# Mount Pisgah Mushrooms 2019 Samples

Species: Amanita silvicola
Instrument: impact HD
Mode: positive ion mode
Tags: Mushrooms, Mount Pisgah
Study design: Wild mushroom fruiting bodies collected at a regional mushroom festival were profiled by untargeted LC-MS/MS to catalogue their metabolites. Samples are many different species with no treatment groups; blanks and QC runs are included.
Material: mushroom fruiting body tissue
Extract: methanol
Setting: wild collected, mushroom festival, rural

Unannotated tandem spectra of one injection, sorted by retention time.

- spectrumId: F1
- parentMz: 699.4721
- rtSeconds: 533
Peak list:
#1 80.9156(27%)
#2 82.9134(13%)
#3 164.0609(5%)
#4 175.1111(5%)
#5 184.9580(6%)
#6 359.2489(6%)
#7 598.4885(8%)
#8 599.4978(7%)
#9 641.5101(100%)
#10 642.5162(66%)
#11 643.5134(12%)
#12 697.4113(7%)
#13 697.4517(6%)
#14 697.6038(7%)
#15 697.6416(16%)

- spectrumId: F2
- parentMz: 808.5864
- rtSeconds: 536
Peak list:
#1 86.0642(16%)
#2 146.9578(100%)
#3 164.9692(9%)
#4 207.9802(7%)
#5 265.2393(7%)
#6 601.5104(5%)
#7 603.5392(40%)
#8 604.5378(17%)
#9 622.4910(8%)
#10 623.4958(17%)
#11 625.5151(78%)
#12 626.5190(21%)
#13 745.4813(8%)
#14 746.4938(6%)
#15 747.4868(10%)
#16 749.5097(66%)
#17 750.5186(33%)
#18 751.5212(6%)
#19 765.4280(6%)
#20 805.5563(18%)
#21 806.5679(7%)
#22 808.5863(84%)

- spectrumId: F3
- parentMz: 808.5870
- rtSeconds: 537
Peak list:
#1 146.9584(100%)
#2 147.9626(5%)
#3 265.2403(5%)
#4 463.2209(5%)
#5 504.3423(8%)
#6 603.5421(26%)
#7 604.5388(9%)
#8 622.4908(14%)
#9 623.5034(14%)
#10 625.5157(75%)
#11 626.5173(26%)
#12 746.4866(11%)
#13 747.5051(10%)
#14 748.4930(5%)
#15 749.5119(68%)
#16 750.5161(25%)
#17 751.5210(6%)
#18 765.4490(8%)
#19 767.4728(4%)
#20 805.5651(14%)
#21 806.5681(12%)
#22 808.5867(86%)

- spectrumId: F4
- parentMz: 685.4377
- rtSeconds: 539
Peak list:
#1 104.0806(2%)
#2 123.0159(2%)
#3 176.0413(2%)
#4 181.0586(2%)
#5 195.0817(2%)
#6 264.2551(9%)
#7 265.2358(3%)
#8 282.2662(16%)
#9 283.2686(4%)
#10 300.2743(8%)
#11 301.2834(2%)
#12 365.1757(2%)
#13 648.6348(8%)
#14 649.6392(3%)
#15 666.6415(18%)
#16 667.6505(9%)
#17 668.6457(3%)
#18 682.5524(2%)
#19 683.4434(4%)
#20 683.5850(3%)
#21 683.6303(4%)
#22 685.4365(100%)

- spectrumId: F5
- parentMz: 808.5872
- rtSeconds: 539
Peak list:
#1 86.0655(9%)
#2 146.9579(100%)
#3 164.9700(6%)
#4 207.9774(5%)
#5 467.2478(5%)
#6 603.5358(21%)
#7 604.5458(9%)
#8 622.4878(14%)
#9 623.4902(8%)
#10 625.5172(62%)
#11 626.5219(27%)
#12 627.5248(9%)
#13 746.4943(11%)
#14 747.4982(10%)
#15 748.5118(6%)
#16 749.5118(41%)
#17 750.5140(25%)
#18 751.5159(7%)
#19 765.4431(5%)
#20 805.5609(19%)
#21 806.5738(13%)
#22 808.5860(80%)

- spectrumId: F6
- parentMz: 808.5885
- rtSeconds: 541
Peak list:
#1 86.0650(12%)
#2 146.9574(100%)
#3 207.9814(4%)
#4 600.5051(4%)
#5 601.5193(5%)
#6 603.5330(35%)
#7 604.5385(19%)
#8 621.4913(7%)
#9 622.4893(9%)
#10 623.4988(15%)
#11 624.5000(6%)
#12 625.5167(64%)
#13 626.5173(21%)
#14 627.5237(5%)
#15 746.4790(11%)
#16 747.4963(9%)
#17 749.5101(53%)
#18 750.5137(28%)
#19 751.5210(5%)
#20 805.5534(7%)
#21 806.5652(14%)
#22 808.5873(91%)

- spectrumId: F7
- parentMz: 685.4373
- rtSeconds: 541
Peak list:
#1 175.0121(4%)
#2 184.9597(3%)
#3 237.0911(2%)
#4 252.2453(4%)
#5 264.2521(18%)
#6 265.2376(7%)
#7 266.2439(3%)
#8 282.2682(30%)
#9 283.2697(5%)
#10 300.2783(13%)
#11 318.2898(4%)
#12 384.3739(8%)
#13 385.3774(3%)
#14 648.6362(7%)
#15 649.6335(4%)
#16 666.6413(31%)
#17 667.6459(15%)
#18 683.3680(4%)
#19 683.4185(5%)
#20 683.5204(2%)
#21 683.6269(4%)
#22 685.4351(100%)

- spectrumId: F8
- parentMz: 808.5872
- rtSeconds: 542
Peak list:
#1 86.0665(13%)
#2 146.9576(100%)
#3 164.9684(7%)
#4 207.9795(9%)
#5 265.2408(10%)
#6 467.2456(8%)
#7 603.5318(32%)
#8 604.5415(12%)
#9 621.4833(8%)
#10 622.4887(15%)
#11 623.4988(11%)
#12 625.5172(75%)
#13 626.5209(35%)
#14 627.5230(9%)
#15 746.4846(9%)
#16 747.5022(10%)
#17 749.5130(64%)
#18 750.5158(29%)
#19 751.5163(11%)
#20 805.5610(16%)
#21 806.5705(15%)
#22 808.5874(92%)

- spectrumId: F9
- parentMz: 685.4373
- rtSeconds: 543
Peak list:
#1 121.0747(3%)
#2 123.0165(3%)
#3 149.1076(3%)
#4 175.0131(3%)
#5 176.0470(6%)
#6 209.0607(4%)
#7 264.2560(13%)
#8 265.2392(4%)
#9 271.0732(3%)
#10 282.2654(28%)
#11 283.2683(6%)
#12 300.2759(15%)
#13 341.1947(3%)
#14 365.0944(4%)
#15 501.1947(3%)
#16 630.6249(3%)
#17 648.6267(5%)
#18 666.6428(29%)
#19 667.6448(18%)
#20 668.6481(5%)
#21 683.2947(3%)
#22 685.4376(100%)

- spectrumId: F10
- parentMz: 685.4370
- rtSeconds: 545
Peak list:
#1 123.0136(3%)
#2 175.0101(6%)
#3 176.0451(3%)
#4 197.0570(4%)
#5 251.1034(4%)
#6 252.2557(3%)
#7 264.2544(14%)
#8 265.2372(6%)
#9 282.2646(29%)
#10 300.2787(9%)
#11 301.2804(3%)
#12 437.1871(3%)
#13 501.1970(4%)
#14 547.4641(8%)
#15 648.6273(9%)
#16 649.6380(5%)
#17 666.6396(21%)
#18 667.6423(9%)
#19 682.3769(3%)
#20 683.4178(3%)
#21 683.6194(6%)
#22 685.4389(100%)

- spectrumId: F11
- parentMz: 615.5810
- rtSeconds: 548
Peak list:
#1 90.9446(2%)
#2 166.0628(2%)
#3 176.0461(2%)
#4 200.9599(1%)
#5 280.0799(1%)
#6 341.1932(1%)
#7 365.0896(2%)
#8 501.1974(3%)
#9 613.3464(4%)
#10 613.5295(3%)
#11 615.5783(100%)

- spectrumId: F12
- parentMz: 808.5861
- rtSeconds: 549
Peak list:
#1 86.0651(12%)
#2 146.9572(100%)
#3 164.9688(6%)
#4 184.0512(5%)
#5 207.9791(32%)
#6 467.2483(6%)
#7 603.5328(34%)
#8 604.5349(14%)
#9 622.4832(7%)
#10 623.4988(13%)
#11 624.5044(6%)
#12 625.5159(63%)
#13 626.5202(32%)
#14 627.5229(7%)
#15 746.4857(8%)
#16 747.4940(7%)
#17 749.5110(53%)
#18 750.5155(29%)
#19 751.5162(8%)
#20 805.5538(9%)
#21 806.5680(16%)
#22 808.5865(89%)

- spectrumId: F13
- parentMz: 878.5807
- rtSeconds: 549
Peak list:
#1 86.0643(3%)
#2 123.0914(3%)
#3 146.9574(15%)
#4 188.0701(4%)
#5 220.0184(9%)
#6 286.0536(4%)
#7 286.9760(5%)
#8 304.0658(6%)
#9 575.5022(100%)
#10 576.5059(48%)
#11 577.5096(8%)
#12 603.5348(8%)
#13 625.5167(13%)
#14 626.5193(5%)
#15 749.5172(14%)
#16 750.5161(9%)
#17 795.5485(4%)
#18 807.5720(3%)
#19 808.5868(45%)
#20 809.5901(24%)
#21 810.5898(6%)

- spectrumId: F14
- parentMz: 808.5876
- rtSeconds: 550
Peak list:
#1 86.0658(9%)
#2 120.9398(5%)
#3 146.9580(100%)
#4 164.9711(6%)
#5 207.9795(38%)
#6 265.2388(5%)
#7 601.5175(5%)
#8 603.5324(29%)
#9 604.5399(14%)
#10 622.4865(7%)
#11 623.4974(8%)
#12 624.5031(4%)
#13 625.5174(67%)
#14 626.5200(24%)
#15 627.5203(6%)
#16 746.4860(6%)
#17 747.4916(7%)
#18 749.5129(54%)
#19 750.5142(21%)
#20 805.5580(9%)
#21 806.5681(10%)
#22 808.5876(74%)

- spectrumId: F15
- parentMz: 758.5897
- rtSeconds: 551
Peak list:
#1 184.0528(100%)
#2 185.0575(8%)
#3 239.2221(4%)
#4 263.2226(4%)
#5 350.2564(4%)
#6 575.5018(69%)
#7 576.5052(23%)
#8 577.5107(7%)
#9 671.5243(36%)
#10 672.5245(19%)
#11 673.5341(4%)
#12 684.5589(4%)
#13 758.5923(23%)

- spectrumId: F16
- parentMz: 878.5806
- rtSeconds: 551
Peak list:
#1 86.0659(3%)
#2 146.9585(14%)
#3 188.0705(5%)
#4 206.0826(3%)
#5 220.0210(7%)
#6 286.9779(8%)
#7 575.5021(100%)
#8 576.5051(45%)
#9 577.5077(12%)
#10 603.5339(11%)
#11 604.5386(3%)
#12 625.5161(13%)
#13 626.5186(7%)
#14 749.5123(17%)
#15 750.5134(7%)
#16 794.5380(5%)
#17 795.5389(3%)
#18 808.5870(46%)
#19 809.5900(24%)
#20 810.5928(5%)
#21 878.5812(3%)

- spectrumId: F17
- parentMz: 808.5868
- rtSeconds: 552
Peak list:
#1 86.0650(10%)
#2 146.9577(100%)
#3 207.9798(59%)
#4 265.2385(6%)
#5 467.2478(6%)
#6 601.5154(6%)
#7 603.5342(36%)
#8 604.5383(13%)
#9 622.4890(8%)
#10 623.4980(9%)
#11 625.5173(60%)
#12 626.5198(27%)
#13 627.5236(6%)
#14 718.4494(6%)
#15 746.4883(6%)
#16 747.4940(6%)
#17 749.5116(51%)
#18 750.5197(23%)
#19 751.5173(6%)
#20 805.5610(8%)
#21 806.5667(9%)
#22 808.5873(83%)

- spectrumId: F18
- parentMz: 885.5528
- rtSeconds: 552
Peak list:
#1 283.0061(100%)
#2 284.0089(10%)
#3 286.9784(7%)
#4 603.5338(16%)
#5 604.5367(8%)
#6 625.5133(4%)
#7 882.5171(5%)
#8 885.5540(24%)

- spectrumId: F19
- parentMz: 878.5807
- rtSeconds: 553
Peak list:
#1 86.0641(4%)
#2 146.9579(33%)
#3 188.0708(6%)
#4 220.0186(6%)
#5 286.0572(5%)
#6 286.9770(22%)
#7 304.0668(7%)
#8 575.5017(100%)
#9 576.5063(39%)
#10 577.5066(13%)
#11 603.5337(21%)
#12 604.5381(8%)
#13 625.5178(24%)
#14 626.5207(10%)
#15 749.5152(35%)
#16 750.5143(17%)
#17 751.5231(5%)
#18 794.5358(6%)
#19 795.5371(4%)
#20 808.5866(97%)
#21 809.5893(45%)
#22 810.5914(9%)

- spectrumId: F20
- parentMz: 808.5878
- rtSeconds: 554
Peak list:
#1 86.0654(9%)
#2 146.9580(99%)
#3 184.0525(5%)
#4 207.9796(65%)
#5 265.2386(6%)
#6 467.2466(7%)
#7 603.5350(35%)
#8 604.5405(15%)
#9 621.4849(5%)
#10 622.4891(8%)
#11 623.4982(11%)
#12 625.5163(71%)
#13 626.5209(29%)
#14 627.5255(7%)
#15 718.4487(7%)
#16 747.4952(8%)
#17 749.5126(61%)
#18 750.5168(27%)
#19 751.5197(6%)
#20 805.5593(9%)
#21 806.5689(11%)
#22 808.5870(100%)

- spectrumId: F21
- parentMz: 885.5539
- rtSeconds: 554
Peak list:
#1 184.0535(4%)
#2 283.0056(100%)
#3 284.0086(8%)
#4 286.9765(6%)
#5 603.5344(11%)
#6 604.5433(6%)
#7 625.5179(4%)
#8 881.5184(3%)
#9 882.5225(5%)
#10 885.5526(24%)

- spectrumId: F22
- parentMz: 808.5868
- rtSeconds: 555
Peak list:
#1 86.0650(10%)
#2 120.9387(4%)
#3 146.9576(100%)
#4 207.9797(46%)
#5 265.2375(5%)
#6 467.2489(5%)
#7 601.5175(4%)
#8 603.5349(34%)
#9 604.5377(14%)
#10 622.4897(8%)
#11 623.4996(8%)
#12 625.5163(58%)
#13 626.5219(27%)
#14 627.5240(5%)
#15 746.4848(5%)
#16 747.4944(6%)
#17 749.5116(50%)
#18 750.5152(24%)
#19 751.5182(6%)
#20 805.5580(7%)
#21 806.5667(9%)
#22 808.5866(77%)

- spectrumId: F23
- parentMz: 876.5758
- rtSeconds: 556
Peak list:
#1 146.9576(37%)
#2 184.0532(5%)
#3 226.9336(7%)
#4 286.9797(7%)
#5 575.5026(26%)
#6 576.5060(9%)
#7 603.5336(12%)
#8 604.5323(7%)
#9 625.5171(26%)
#10 626.5237(15%)
#11 747.4941(5%)
#12 749.5120(42%)
#13 750.5175(24%)
#14 751.5248(5%)
#15 763.4319(6%)
#16 804.5565(6%)
#17 805.5566(11%)
#18 806.5692(15%)
#19 807.5674(5%)
#20 808.5880(100%)
#21 809.5914(53%)
#22 810.5994(15%)

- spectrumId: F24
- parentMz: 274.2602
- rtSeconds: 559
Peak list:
#1 70.0310(3%)
#2 88.0456(8%)
#3 102.0641(4%)
#4 106.0583(10%)
#5 117.0420(2%)
#6 131.0605(2%)
#7 164.0580(2%)
#8 168.8469(2%)
#9 230.1231(3%)
#10 230.2323(3%)
#11 254.2310(4%)
#12 256.2475(14%)
#13 257.2518(4%)
#14 274.2597(100%)

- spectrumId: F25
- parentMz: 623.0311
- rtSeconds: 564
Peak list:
#1 289.9304(4%)
#2 331.9451(7%)
#3 351.9504(7%)
#4 391.9686(4%)
#5 393.9621(17%)
#6 413.9730(13%)
#7 415.9659(11%)
#8 455.9843(15%)
#9 457.9791(5%)
#10 475.9901(14%)
#11 477.9846(31%)
#12 540.0034(85%)
#13 541.0059(9%)
#14 558.0142(33%)
#15 623.0314(100%)

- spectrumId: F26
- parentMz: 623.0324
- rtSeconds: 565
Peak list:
#1 125.9654(5%)
#2 269.9234(4%)
#3 289.9310(7%)
#4 291.9258(4%)
#5 329.9483(4%)
#6 331.9434(8%)
#7 333.9398(4%)
#8 351.9511(7%)
#9 393.9628(20%)
#10 395.9597(5%)
#11 413.9686(12%)
#12 415.9652(11%)
#13 455.9830(17%)
#14 457.9770(7%)
#15 475.9906(23%)
#16 477.9835(33%)
#17 540.0044(94%)
#18 541.0065(10%)
#19 558.0157(34%)
#20 623.0324(100%)

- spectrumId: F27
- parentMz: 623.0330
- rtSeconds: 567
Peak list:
#1 289.9299(5%)
#2 291.9262(4%)
#3 331.9441(8%)
#4 351.9518(5%)
#5 393.9609(15%)
#6 413.9712(9%)
#7 415.9652(11%)
#8 455.9810(12%)
#9 457.9767(6%)
#10 475.9896(16%)
#11 477.9845(28%)
#12 540.0037(85%)
#13 541.0052(9%)
#14 558.0162(23%)
#15 623.0326(100%)

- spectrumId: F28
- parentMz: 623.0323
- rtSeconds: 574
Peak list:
#1 125.9658(4%)
#2 289.9318(6%)
#3 331.9439(8%)
#4 351.9525(7%)
#5 353.9479(4%)
#6 393.9620(15%)
#7 413.9696(11%)
#8 415.9655(11%)
#9 455.9818(11%)
#10 457.9785(5%)
#11 475.9910(17%)
#12 477.9842(28%)
#13 540.0037(75%)
#14 541.0081(7%)
#15 558.0153(24%)
#16 559.0157(4%)
#17 623.0312(100%)

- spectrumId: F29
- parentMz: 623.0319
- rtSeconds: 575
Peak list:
#1 289.9299(5%)
#2 331.9442(7%)
#3 351.9504(6%)
#4 393.9612(16%)
#5 413.9712(8%)
#6 415.9658(12%)
#7 455.9832(12%)
#8 475.9910(13%)
#9 477.9859(24%)
#10 478.9855(4%)
#11 540.0049(78%)
#12 541.0053(7%)
#13 558.0125(28%)
#14 623.0319(100%)

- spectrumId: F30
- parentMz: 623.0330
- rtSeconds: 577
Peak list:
#1 289.9295(6%)
#2 331.9454(7%)
#3 351.9469(7%)
#4 393.9615(14%)
#5 413.9701(9%)
#6 415.9652(10%)
#7 455.9821(14%)
#8 457.9790(6%)
#9 475.9887(18%)
#10 477.9854(36%)
#11 540.0036(83%)
#12 541.0067(9%)
#13 558.0145(27%)
#14 623.0319(100%)

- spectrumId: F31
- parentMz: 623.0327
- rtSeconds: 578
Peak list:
#1 331.9415(7%)
#2 351.9510(6%)
#3 393.9612(14%)
#4 413.9671(9%)
#5 415.9658(10%)
#6 455.9826(13%)
#7 457.9781(4%)
#8 475.9894(13%)
#9 477.9858(24%)
#10 540.0042(71%)
#11 541.0097(7%)
#12 558.0129(22%)
#13 623.0317(100%)

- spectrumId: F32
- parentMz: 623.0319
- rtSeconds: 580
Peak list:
#1 289.9275(5%)
#2 331.9434(8%)
#3 351.9513(6%)
#4 353.9483(4%)
#5 393.9634(15%)
#6 413.9694(10%)
#7 415.9652(11%)
#8 455.9840(13%)
#9 457.9811(6%)
#10 475.9887(16%)
#11 477.9852(31%)
#12 478.9762(4%)
#13 540.0044(77%)
#14 541.0056(10%)
#15 558.0161(28%)
#16 623.0316(100%)
